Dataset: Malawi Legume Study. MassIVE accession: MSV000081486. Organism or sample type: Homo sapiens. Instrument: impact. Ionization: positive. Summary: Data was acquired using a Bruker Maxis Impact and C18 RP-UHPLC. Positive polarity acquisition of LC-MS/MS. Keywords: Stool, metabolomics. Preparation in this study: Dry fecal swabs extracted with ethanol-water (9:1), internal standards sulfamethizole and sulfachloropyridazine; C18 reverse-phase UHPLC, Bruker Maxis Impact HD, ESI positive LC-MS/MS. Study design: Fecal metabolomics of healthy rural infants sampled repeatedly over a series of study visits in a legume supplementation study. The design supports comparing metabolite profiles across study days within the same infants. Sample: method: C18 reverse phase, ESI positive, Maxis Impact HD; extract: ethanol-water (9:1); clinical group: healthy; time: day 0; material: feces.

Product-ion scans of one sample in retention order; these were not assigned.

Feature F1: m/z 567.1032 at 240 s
89.0600,52;102.0680,33;124.0826,46
133.0863,100;146.0956,24;155.0999,35
168.1098,22;177.1122,55;221.1388,32
565.3523,18

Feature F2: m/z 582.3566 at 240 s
87.0436,15;89.0603,64;124.0815,32
133.0868,100;168.1094,21;175.1023,14
177.1096,42;188.1064,23;221.1397,48
265.1711,16

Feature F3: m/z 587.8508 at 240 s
89.0600,21;102.0695,8;124.0824,6
133.0860,15;155.1000,6;177.1134,12
188.1055,14;343.1676,100;344.1700,13
466.2372,6

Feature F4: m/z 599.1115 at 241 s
89.0606,72;133.0873,100;144.0778,22
166.0928,37;177.1128,63;188.1033,23
210.1203,29;221.1427,37;232.1319,23
254.1454,23

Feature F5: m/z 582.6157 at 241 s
87.0456,24;89.0617,81;133.0869,100
144.0814,22;166.0975,31;177.1152,86
199.1348,23;221.1420,33;232.1284,21
243.1527,21

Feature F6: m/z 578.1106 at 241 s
89.0614,100;102.0655,20;124.0817,36
133.0854,61;134.0893,20;146.0959,24
177.1139,57;190.1142,23;210.1143,19
243.1568,23

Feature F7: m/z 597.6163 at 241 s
89.0610,95;124.0836,40;133.0864,100
144.0742,25;146.0933,22;155.1005,23
166.0917,40;177.1143,71;221.1400,21
232.1330,27

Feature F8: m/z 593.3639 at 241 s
89.0606,16;133.0869,17;177.1141,11
210.1162,5;343.1684,100;344.1713,25
345.1764,6;466.2394,5;467.2472,6
591.3250,65

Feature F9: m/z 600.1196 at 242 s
87.0451,18;89.0605,80;102.0684,30
124.0815,17;133.0866,100;146.0964,17
177.1130,61;188.1070,25;199.1264,36
221.1412,38

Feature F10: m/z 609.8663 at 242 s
89.0610,97;124.0829,44;133.0867,100
177.1153,97;180.1015,42;188.1042,41
201.1111,32;221.1390,51;301.1569,34
337.1043,34

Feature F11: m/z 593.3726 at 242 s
133.0845,8;177.1131,9;211.1267,5
221.1381,4;343.1676,100;344.1725,26
467.2474,7;591.3229,54

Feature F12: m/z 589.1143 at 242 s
89.0605,10;124.0829,9;133.0862,12
146.0953,8;177.1143,15;199.1255,7
221.1401,7;343.1681,100;344.1716,17
466.2380,6

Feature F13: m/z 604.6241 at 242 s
89.0604,100;102.0686,35;124.0815,65
133.0842,67;146.0950,62;166.0936,41
168.1080,32;177.1132,67;188.1038,34
303.1758,38

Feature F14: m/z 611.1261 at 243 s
89.0608,84;102.0689,30;124.0806,45
133.0872,100;155.1004,45;168.1091,19
177.1130,50;180.1026,18;190.1218,15
221.1402,35

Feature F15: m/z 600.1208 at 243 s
80.0554,21;89.0611,88;124.0832,28
133.0866,100;134.0887,18;146.0955,44
155.0965,26;177.1110,42;180.1035,25
265.1710,19

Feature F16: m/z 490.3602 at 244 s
80.0560,9;89.0600,10;102.0691,8
133.0833,14;273.2234,10;383.3007,10
412.3296,11;430.3325,31;431.3391,8
490.3549,100

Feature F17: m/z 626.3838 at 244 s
89.0612,13;124.0822,5;133.0863,18
146.0942,5;177.1151,14;243.1478,5
245.9401,5;541.0089,7;623.0371,100
624.0366,23

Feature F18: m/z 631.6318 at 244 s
87.0443,21;89.0602,79;102.0683,24
133.0868,100;177.1122,53;188.1043,16
199.1258,21;221.1392,25;243.1538,18
265.1727,15

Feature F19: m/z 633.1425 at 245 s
87.0453,24;89.0612,66;102.0674,18
124.0804,29;133.0879,100;146.0975,19
155.0998,39;177.1127,49;199.1266,27
221.1383,22

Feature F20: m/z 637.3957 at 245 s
89.0622,64;124.0819,25;133.0859,100
144.0792,22;155.0997,36;177.1146,45
178.1155,20;199.1298,21;254.1469,20
265.1678,25

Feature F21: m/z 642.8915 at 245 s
80.0565,26;89.0600,69;102.0693,22
124.0828,35;133.0870,100;146.0937,24
155.0987,20;177.1149,60;199.1284,15
221.1421,22

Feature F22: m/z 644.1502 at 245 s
89.0614,100;102.0670,17;113.0588,14
124.0844,23;133.0864,75;146.0969,28
155.1014,18;177.1131,77;199.1259,14
232.1296,12

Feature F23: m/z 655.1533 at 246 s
80.0545,24;89.0607,64;102.0684,23
124.0812,35;133.0866,100;155.1025,44
168.1064,25;177.1127,51;337.1082,97
338.1101,71

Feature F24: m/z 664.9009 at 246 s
89.0618,75;102.0696,24;124.0825,35
133.0871,100;166.0909,32;177.1145,74
190.1267,22;199.1285,39;265.1689,28
337.2002,18

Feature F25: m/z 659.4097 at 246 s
87.0454,19;89.0611,72;102.0715,19
133.0865,100;146.0927,33;155.1035,25
177.1135,67;199.1266,22;221.1394,34
232.1306,26

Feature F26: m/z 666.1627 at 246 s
80.0553,13;87.0441,14;89.0604,56
124.0812,19;133.0871,100;146.0958,17
155.1006,17;177.1144,61;199.1279,17
221.1396,34

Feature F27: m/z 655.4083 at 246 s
89.0610,67;133.0866,99;155.1039,22
177.1117,58;199.1249,17;221.1402,23
243.1573,21;337.1089,86;338.1093,100
339.1115,19

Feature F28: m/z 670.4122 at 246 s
80.0560,24;89.0605,65;102.0687,31
133.0867,100;146.0961,13;177.1141,61
199.1268,20;221.1408,28;232.1297,14
265.1688,15

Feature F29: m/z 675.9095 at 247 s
87.0454,19;89.0612,100;124.0815,21
133.0882,83;155.1017,17;177.1152,80
199.1278,19;243.1561,18;337.1013,22
365.1388,51

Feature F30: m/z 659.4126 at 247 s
80.0551,39;89.0612,52;102.0720,19
124.0863,22;133.0872,100;155.0995,26
166.0940,20;177.1088,27;243.1532,31
265.1696,25
